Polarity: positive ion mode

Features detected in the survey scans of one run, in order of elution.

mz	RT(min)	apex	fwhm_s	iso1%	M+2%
156.981	0.86	4.9e3	3	-	-
338.052	0.86	3.3e3	3	-	-
464.096	0.86	3.1e3	3	17	-
283.024	0.87	7.1e3	4	-	-
349.985	0.87	4.2e3	5	-	-
121.064	0.87	3.4e3	4	-	-
91.054	0.88	1.2e4	4	7	-
204.062	0.88	5.9e3	4	-	-
317.995	0.88	4.9e3	4	13	-
401.100	0.88	4.2e3	2	-	-
258.133	0.88	3.5e3	5	-	-
367.998	0.88	2.1e3	6	-	-
409.023	0.89	2.2e3	4	-	-
324.077	0.90	1.9e3	3	-	-
202.038	0.92	4.9e3	3	-	-
190.004	0.92	2.2e3	43	-	-
256.980	0.92	2.2e3	2	-	-
272.960	0.92	7.8e3	3	-	-
173.029	0.92	5.2e3	2	-	-
331.000	0.92	2.7e3	3	-	-
205.997	0.92	2.0e3	3	-	-
204.979	0.92	1.9e3	3	-	-
304.065	0.93	4.4e3	6	-	-
240.972	0.93	3.0e3	4	-	-
331.993	0.93	2.7e3	4	-	-
276.072	0.93	2.1e3	4	-	-
322.076	0.93	1.1e4	5	14	-
344.058	0.93	9.2e3	5	15	-
275.094	0.93	2.7e3	3	-	-
86.096	0.94	1.0e4	3	7	-
419.061	0.94	4.0e3	7	17	-
189.521	0.94	3.4e3	6	-	-
378.035	0.94	2.7e3	8	-	-
258.979	0.94	2.1e3	8	-	-
360.025	0.94	7.6e3	6	-	-
300.004	0.94	3.7e3	4	-	-
180.515	0.94	3.3e3	7	-	-
286.054	0.94	2.1e3	3	-	-
357.075	0.96	2.4e3	3	-	-
254.997	0.96	3.6e3	4	-	-
172.998	0.97	3.4e3	4	-	-
112.006	0.97	2.6e3	71	-	-
241.976	0.97	2.0e3	5	-	-
274.965	0.97	3.3e3	5	-	-
308.954	0.98	2.0e3	19	-	-
357.080	0.98	2.7e3	3	-	-
176.036	0.99	1.2e4	3	-	-
409.199	0.99	1.9e3	4	36	-
251.055	1.00	1.9e3	3	-	-
232.026	1.01	3.0e3	4	-	-
268.020	1.01	2.8e3	3	-	-
286.030	1.01	2.1e3	2	-	-
275.094	1.01	9.2e3	5	-	-
347.149	1.01	8.7e3	3	17	-
301.142	1.01	8.3e3	2	-	-
300.005	1.01	7.8e3	4	-	-
234.065	1.01	6.2e3	3	-	-
319.152	1.01	6.1e3	2	-	-
432.238	1.01	5.8e3	3	19	-
233.046	1.01	5.4e3	3	-	-
470.186	1.01	5.2e3	3	17	-
229.087	1.01	4.8e3	3	-	-
200.075	1.01	4.6e3	3	-	-
360.181	1.01	3.9e3	3	17	-
399.109	1.01	3.9e3	3	-	-
318.017	1.01	3.6e3	4	14	-
364.139	1.01	2.6e3	3	-	-
403.108	1.01	2.5e3	2	-	-
247.096	1.01	2.4e3	4	-	-
77.040	1.02	1.1e4	1	-	-
194.154	1.02	9.9e3	6	-	-
280.099	1.02	8.2e3	2	-	-
350.833	1.02	6.2e3	3	-	-
220.875	1.02	5.9e3	2	-	-
368.846	1.02	5.4e3	3	-	-
91.054	1.02	5.2e3	3	-	-
231.907	1.02	4.8e3	35	-	-
132.903	1.02	2.2e3	87	-	-
275.090	1.03	9.7e3	4	-	-
359.042	1.03	5.4e3	4	-	-
319.155	1.03	5.3e3	3	-	-
327.053	1.03	4.1e3	4	-	-
343.066	1.03	3.2e3	4	-	-
265.113	1.03	2.3e3	3	-	-
385.129	1.05	4.0e3	3	-	-
250.080	1.06	2.3e3	2	-	-
272.933	1.07	3.2e3	8	-	-
263.925	1.07	2.2e3	3	-	-
258.133	1.07	2.9e3	2	-	-
279.907	1.07	2.6e3	15	-	-
239.969	1.08	3.1e3	2	-	-
357.079	1.08	2.8e3	5	23	-
250.077	1.08	2.0e3	2	-	-
282.907	1.09	2.2e3	4	-	-
301.076	1.09	2.1e3	14	-	-
258.130	1.09	3.2e3	3	-	-
254.997	1.11	3.9e3	3	-	-
241.995	1.11	2.2e3	4	-	-
189.007	1.11	3.4e3	3	-	-
282.903	1.12	2.0e3	2	-	-
